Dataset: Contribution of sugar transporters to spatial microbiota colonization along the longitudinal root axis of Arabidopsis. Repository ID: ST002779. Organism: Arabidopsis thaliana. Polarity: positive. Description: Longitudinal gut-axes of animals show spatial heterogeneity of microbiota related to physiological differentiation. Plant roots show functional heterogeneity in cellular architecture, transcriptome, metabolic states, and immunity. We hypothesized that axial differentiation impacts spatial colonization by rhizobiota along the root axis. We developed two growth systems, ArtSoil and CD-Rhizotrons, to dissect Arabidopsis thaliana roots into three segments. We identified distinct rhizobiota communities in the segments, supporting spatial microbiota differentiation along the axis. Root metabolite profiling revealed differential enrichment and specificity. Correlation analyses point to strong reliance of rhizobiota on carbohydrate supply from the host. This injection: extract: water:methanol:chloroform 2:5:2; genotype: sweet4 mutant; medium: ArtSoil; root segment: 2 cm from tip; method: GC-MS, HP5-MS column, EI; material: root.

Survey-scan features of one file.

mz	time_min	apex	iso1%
68.0	23.92	1.2e3	-
285.1	23.92	1.2e3	-
152.0	23.92	1.2e3	-
184.0	23.92	1.2e3	-
143.1	23.92	1.1e4	-
120.1	23.92	1.0e4	-
97.1	23.92	9.9e3	-
111.1	23.92	8.2e3	14
117.0	23.92	7.4e3	-
67.0	23.92	7.3e3	-
175.1	23.92	7.0e3	-
329.2	23.92	5.5e3	29
125.1	23.92	4.6e3	-
108.1	23.92	4.5e3	-
158.1	23.92	4.4e3	-
303.3	23.92	4.1e3	27
151.1	23.92	4.1e3	-
259.2	23.92	4.0e3	24
187.1	23.92	3.7e3	-
229.2	23.92	3.4e3	-
110.0	23.92	3.1e3	-
150.0	23.92	2.9e3	-
273.2	23.92	2.7e3	-
287.2	23.92	2.7e3	-
235.1	23.92	2.6e3	26
92.0	23.92	2.5e3	-
288.2	23.92	2.3e3	-
219.1	23.92	2.3e3	26
142.1	23.92	1.9e3	-
84.1	23.92	1.9e3	-
80.0	23.92	1.8e3	-
211.0	23.92	1.8e3	-
124.1	23.92	1.7e3	-
190.1	23.92	1.6e3	-
186.1	23.92	1.6e3	-
484.4	23.92	1.6e3	-
168.0	23.92	1.4e3	-
138.0	23.92	1.3e3	-
188.1	23.92	1.2e3	-
345.1	23.92	1.2e3	-
275.3	23.92	1.1e4	25
217.1	23.92	9.8e3	-
137.1	23.92	5.4e3	-
144.1	23.92	3.9e3	-
94.0	23.92	3.2e3	-
169.1	23.92	2.9e3	-
227.1	23.92	2.7e3	-
274.2	23.92	2.4e3	-
368.3	23.92	2.4e3	-
196.0	23.92	2.1e3	-
72.0	23.92	1.9e3	-
104.0	23.92	1.9e3	-
165.9	23.92	1.7e3	-
250.0	23.92	1.4e3	-
167.0	23.92	1.2e3	-
204.1	23.93	2.3e3	-
367.3	23.93	1.7e3	-
128.0	23.93	1.7e3	-
339.2	23.93	1.2e3	-
313.0	23.93	1.1e3	-
156.9	24.10	1.2e3	-
107.0	24.16	1.5e3	-
103.9	24.20	1.4e3	-
100.9	24.28	1.3e3	-
355.1	24.34	9.2e3	-
222.0	24.35	3.0e3	-
223.0	24.35	2.3e3	-
431.1	24.35	1.7e3	-
296.0	24.35	1.5e3	-
369.1	24.36	2.1e3	-
295.1	24.36	3.9e3	-
221.1	24.36	1.1e4	-
429.1	24.36	5.2e3	46
357.0	24.37	2.3e3	-
415.0	24.37	1.5e3	-
503.1	24.38	1.9e3	-
356.1	24.38	3.2e3	-
158.0	24.39	1.4e3	-
156.8	24.39	1.2e3	-
165.9	24.42	1.1e3	-
158.1	24.47	1.3e3	-
82.0	24.48	1.6e3	-
157.9	24.61	1.4e3	-
324.9	24.66	2.0e3	-
370.0	24.66	1.2e3	-
130.0	24.66	1.5e3	-
279.0	24.66	1.4e3	-
358.0	24.66	1.3e3	-
219.0	24.66	1.2e3	26
431.1	24.66	3.8e3	-
400.9	24.66	2.1e3	-
295.1	24.67	7.8e3	25
415.0	24.67	2.4e3	43
145.0	24.67	1.4e3	-
503.1	24.67	4.1e3	49
369.1	24.67	3.2e3	-
342.0	24.67	3.0e3	-
361.1	24.67	2.4e3	37
505.1	24.67	1.8e3	39
126.0	24.67	2.0e3	-
